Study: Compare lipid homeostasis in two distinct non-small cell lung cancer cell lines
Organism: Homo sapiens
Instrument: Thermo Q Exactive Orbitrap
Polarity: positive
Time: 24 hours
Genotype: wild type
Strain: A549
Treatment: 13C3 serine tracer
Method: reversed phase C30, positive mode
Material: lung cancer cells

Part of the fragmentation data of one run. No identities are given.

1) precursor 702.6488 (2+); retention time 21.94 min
105.0697:35 117.0697:18 131.0854:21 356.3017:12 358.3095:21 384.3251:77 385.3287:100 401.3523:35 402.3551:44 666.6011:12

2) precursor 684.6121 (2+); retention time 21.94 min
100.1120:23 105.0698:49 131.0855:27 382.3866:34 383.3896:44 384.3253:71 385.3287:100 401.3524:26 402.3554:33 648.6377:59

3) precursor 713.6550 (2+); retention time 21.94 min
105.0698:76 117.0697:14 122.0965:8 131.0853:15 384.3260:63 386.3417:24 401.3518:14 412.3554:13 414.3725:100 431.3992:16

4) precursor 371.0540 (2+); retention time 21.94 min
71.0855:5 101.0598:10 111.0438:11 116.9678:46 129.0544:15 147.0648:7 195.0359:100 268.9495:8

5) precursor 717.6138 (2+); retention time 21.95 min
105.0698:95 131.0850:22 372.3256:28 382.3106:18 384.3258:100 385.3291:37 386.3416:34 387.3446:47 401.3532:41 417.3465:23

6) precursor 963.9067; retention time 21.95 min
100.1118:37 117.1386:4 364.3567:29 381.3829:100 645.6279:94

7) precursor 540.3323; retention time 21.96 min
135.8746:97 150.8653:94 180.9209:92 213.1766:100 278.8838:97

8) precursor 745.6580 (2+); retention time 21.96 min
105.0697:41 117.0699:13 131.0857:18 384.3253:100 385.3298:33 386.3406:39 387.3447:45 401.3521:57 402.3553:17 665.5950:13

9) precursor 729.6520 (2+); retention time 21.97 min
105.0698:44 117.0695:26 131.0854:28 384.3251:100 385.3290:34 386.3408:32 401.3519:40 402.3538:13 412.3568:58 429.3840:30

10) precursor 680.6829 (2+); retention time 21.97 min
100.1120:9 253.2710:10 265.2715:8 266.2748:100 284.2867:7 381.3825:11 382.3853:5 495.2643:8

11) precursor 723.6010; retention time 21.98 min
50.9245:2 50.9823:1 59.0493:2 59.0605:3 67.0381:2 91.9983:3 94.9021:2 528.3668:2 723.5995:100

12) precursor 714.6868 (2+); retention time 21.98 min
105.0697:47 122.0963:7 384.3259:7 385.3283:5 386.3410:100 403.3669:14 414.3728:9 415.3740:10

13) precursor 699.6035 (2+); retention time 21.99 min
105.0698:90 117.0698:21 122.0961:20 131.0855:45 382.3116:38 384.3259:100 399.3371:35 400.3583:17 401.3519:47 417.3463:25

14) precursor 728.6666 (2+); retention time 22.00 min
105.0698:37 117.0699:12 131.0852:20 145.1008:9 355.2992:12 382.3864:8 384.3257:100 386.3406:32 401.3513:46 665.5904:10

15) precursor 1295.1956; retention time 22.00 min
105.0696:28 276.2428:6 355.2960:7 384.3252:73 386.3411:100 401.3514:37 403.3671:32 531.3526:5 610.3671:5 667.6138:24

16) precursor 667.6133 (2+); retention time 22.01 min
100.1119:59 105.0697:93 131.0854:23 382.3868:30 383.3948:37 384.3263:52 384.4013:34 385.4038:22 386.3409:100 649.6504:53

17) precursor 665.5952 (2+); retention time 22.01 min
83.0854:4 100.1119:94 117.1384:22 364.3568:22 366.3724:25 381.3834:100 383.3989:100 647.6437:66

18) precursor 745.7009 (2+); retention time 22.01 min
105.0697:39 117.0698:14 131.0852:18 384.3257:100 385.3283:36 386.3421:36 387.3442:46 401.3531:57 402.3557:17 665.5958:13

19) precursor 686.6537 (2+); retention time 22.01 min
105.0698:86 106.0731:18 131.0854:17 384.3254:34 385.3289:52 386.3412:91 387.3444:100 402.3559:19 403.3680:13 404.3706:14

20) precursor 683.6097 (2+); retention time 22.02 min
100.1119:66 105.0698:30 131.0853:21 365.3600:22 381.3833:45 382.3866:97 383.3897:75 384.3253:100 401.3525:31 647.6346:95

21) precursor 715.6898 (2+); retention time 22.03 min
105.0697:74 106.0733:12 122.0961:8 384.3254:9 385.3226:6 386.3406:83 387.3442:100 403.3670:9 404.3690:17 416.3788:8

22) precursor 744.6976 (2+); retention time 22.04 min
60.0810:14 105.0697:46 117.0697:10 131.0852:11 355.2995:11 384.3256:71 386.3409:100 401.3512:37 403.3682:22 667.6115:11

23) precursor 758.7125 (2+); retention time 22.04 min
74.0963:95 105.0698:53 117.0697:11 122.0961:11 131.0853:14 384.3252:81 386.3391:18 401.3517:37 414.3719:100 431.3992:18

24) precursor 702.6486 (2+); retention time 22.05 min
105.0697:35 117.0697:20 131.0853:24 355.2982:14 356.3017:12 358.3097:21 384.3254:82 385.3286:100 401.3521:41 402.3553:45

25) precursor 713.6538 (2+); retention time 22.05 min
105.0697:62 117.0698:10 122.0961:7 131.0856:16 355.2989:11 384.3262:53 386.3404:22 401.3524:16 414.3722:100 431.4001:13

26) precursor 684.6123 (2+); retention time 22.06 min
100.1121:35 105.0698:49 117.0697:27 131.0853:34 382.3872:44 383.3892:45 384.3261:70 385.3293:100 402.3544:31 648.6373:45

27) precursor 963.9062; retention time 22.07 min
100.1119:39 117.1385:5 364.3564:24 381.3831:100 645.6274:81

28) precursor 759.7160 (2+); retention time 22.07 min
59.0605:100 74.0964:53 105.0698:37 384.3249:23 385.3289:30 401.3525:14 402.3553:12 414.3715:23 415.3747:37 432.4013:14

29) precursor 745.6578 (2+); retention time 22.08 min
60.0809:12 105.0698:49 131.0854:19 384.3255:100 385.3288:34 386.3412:36 387.3441:40 401.3531:55 402.3571:19 665.5936:14

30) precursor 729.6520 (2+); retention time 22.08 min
105.0697:57 117.0699:23 131.0856:38 384.3254:100 385.3295:29 386.3404:47 401.3529:50 402.3571:18 412.3564:67 429.3845:26

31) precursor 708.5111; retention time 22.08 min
59.0490:6 240.0715:6 253.7693:8 383.1365:11 439.2037:34 495.2656:100 551.3273:46 607.3917:44 663.4512:10 682.9031:7

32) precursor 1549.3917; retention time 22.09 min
117.0692:9 131.0850:14 355.2973:14 384.3255:100 384.3729:7 385.3285:35 401.3513:65 402.3513:22 665.5974:18 666.6060:20

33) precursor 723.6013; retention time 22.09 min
55.0632:1 59.0492:3 75.8986:2 91.9913:4 120.8663:2 206.9533:2 465.0929:2 495.2584:3 723.5995:100

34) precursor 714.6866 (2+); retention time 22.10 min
105.0697:45 122.0966:5 384.3253:7 385.3277:5 386.3410:100 403.3682:15 414.3722:9 415.3758:9

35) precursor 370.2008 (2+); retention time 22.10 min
70.0650:3 84.0806:8 86.0598:4 133.0645:3 199.1882:4 215.2112:3 325.3289:10 328.1531:8 352.1924:3 370.2006:100

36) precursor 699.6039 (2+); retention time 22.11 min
105.0697:90 117.0701:19 131.0854:24 355.2978:21 382.3108:43 384.3257:100 399.3369:36 400.3167:19 400.3575:20 401.3529:41

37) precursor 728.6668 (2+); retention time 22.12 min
105.0696:28 117.0698:13 131.0856:17 355.2977:15 367.3004:7 384.3257:100 386.3420:27 401.3514:42 403.3687:5 647.6367:6

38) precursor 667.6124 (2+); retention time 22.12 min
100.1121:61 105.0698:100 381.3837:20 382.3855:35 383.3924:36 384.3265:49 384.4027:36 385.4063:26 386.3405:91 649.6512:48

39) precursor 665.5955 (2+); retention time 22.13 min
83.0856:6 100.1120:97 117.1385:20 364.3565:23 366.3729:23 381.3835:92 383.3989:100 647.6442:65

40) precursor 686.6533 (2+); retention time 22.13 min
105.0698:88 106.0731:17 131.0854:16 384.3259:39 385.3289:51 386.3411:90 387.3444:100 402.3555:16 403.3676:12 404.3711:13

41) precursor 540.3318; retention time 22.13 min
144.1536:83 146.0547:79 173.9656:77 466.7350:100

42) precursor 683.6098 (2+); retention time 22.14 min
100.1119:70 101.1154:19 105.0698:32 365.3608:19 381.3838:42 382.3867:87 383.3899:69 384.3255:100 401.3521:26 647.6350:97

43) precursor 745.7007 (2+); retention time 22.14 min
105.0698:42 131.0856:14 355.2985:13 384.3256:100 385.3281:31 386.3407:32 387.3448:39 401.3526:60 402.3550:14 665.5947:16

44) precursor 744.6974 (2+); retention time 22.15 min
59.0606:10 60.0810:15 105.0698:49 117.0697:10 131.0854:11 355.2997:13 384.3255:80 386.3409:100 401.3516:42 403.3681:30

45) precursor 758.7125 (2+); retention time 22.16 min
74.0964:68 105.0698:54 117.0699:10 131.0853:11 355.2999:11 384.3259:63 386.3409:13 401.3528:25 414.3729:100 431.3977:20

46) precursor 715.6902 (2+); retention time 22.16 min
105.0697:60 106.0731:14 122.0963:8 384.3261:9 386.3411:67 387.3445:100 403.3674:8 404.3707:16 415.3764:11 416.3788:7

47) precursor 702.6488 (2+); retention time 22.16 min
105.0698:39 117.0698:18 131.0854:22 356.3020:12 358.3098:19 384.3255:84 385.3289:100 401.3522:34 402.3554:43 666.6008:14

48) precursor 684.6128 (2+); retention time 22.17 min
100.1121:38 105.0697:65 131.0857:37 382.3864:62 383.3903:55 384.3253:84 385.3279:100 401.3540:29 402.3553:38 648.6387:74

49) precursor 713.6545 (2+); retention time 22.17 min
105.0698:61 117.0696:11 122.0966:9 131.0854:15 355.2998:11 384.3263:61 386.3407:19 401.3512:18 414.3726:100 431.3987:13

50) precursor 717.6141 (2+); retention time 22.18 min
105.0699:100 122.0966:23 131.0853:25 372.3258:24 384.3251:97 385.3269:30 386.3415:34 387.3456:43 401.3528:42 417.3456:30

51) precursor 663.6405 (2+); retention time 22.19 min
100.1120:49 117.1385:15 272.5155:8 364.3568:26 381.3835:100 383.1406:23 439.2039:45 495.2649:100 551.3275:36 645.6256:35

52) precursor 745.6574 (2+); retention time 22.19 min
105.0698:48 117.0699:19 131.0853:15 384.3253:100 385.3282:36 386.3405:40 387.3440:52 401.3535:67 402.3535:22 665.5919:27

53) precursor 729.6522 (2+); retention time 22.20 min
105.0697:58 117.0698:21 131.0852:29 384.3256:100 385.3289:26 386.3405:34 401.3514:38 402.3541:18 412.3565:52 429.3826:20

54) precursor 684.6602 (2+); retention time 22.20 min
105.0698:46 117.0696:22 131.0853:25 382.3868:31 383.3890:35 384.3252:74 385.3286:100 401.3527:21 402.3537:28 648.6370:50

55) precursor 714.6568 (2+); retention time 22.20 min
105.0698:49 122.0963:7 384.3280:10 385.3287:5 386.3409:100 403.3674:16 414.3726:8 415.3755:10

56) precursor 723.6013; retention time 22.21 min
59.0493:3 59.0606:2 89.0974:2 133.1001:2 229.8028:2 310.8813:2 427.2418:2 502.4852:2 723.5995:100

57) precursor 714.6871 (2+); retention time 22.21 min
105.0698:50 122.0962:5 384.3252:9 386.3411:100 403.3670:16 414.3717:7 415.3749:10

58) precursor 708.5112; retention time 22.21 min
75.0849:5 91.0600:5 383.1380:8 439.2021:19 495.2652:100 551.3284:51 607.3889:46 695.6231:7

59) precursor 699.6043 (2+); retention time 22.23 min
105.0697:79 122.0963:17 131.0852:16 355.2995:20 382.3093:30 384.3257:100 399.3346:34 400.3574:22 401.3521:44 417.3456:22

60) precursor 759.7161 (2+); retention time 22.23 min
59.0606:100 74.0963:66 105.0698:47 384.3253:40 385.3281:28 401.3503:16 402.3519:9 414.3726:33 415.3765:59 432.4033:17
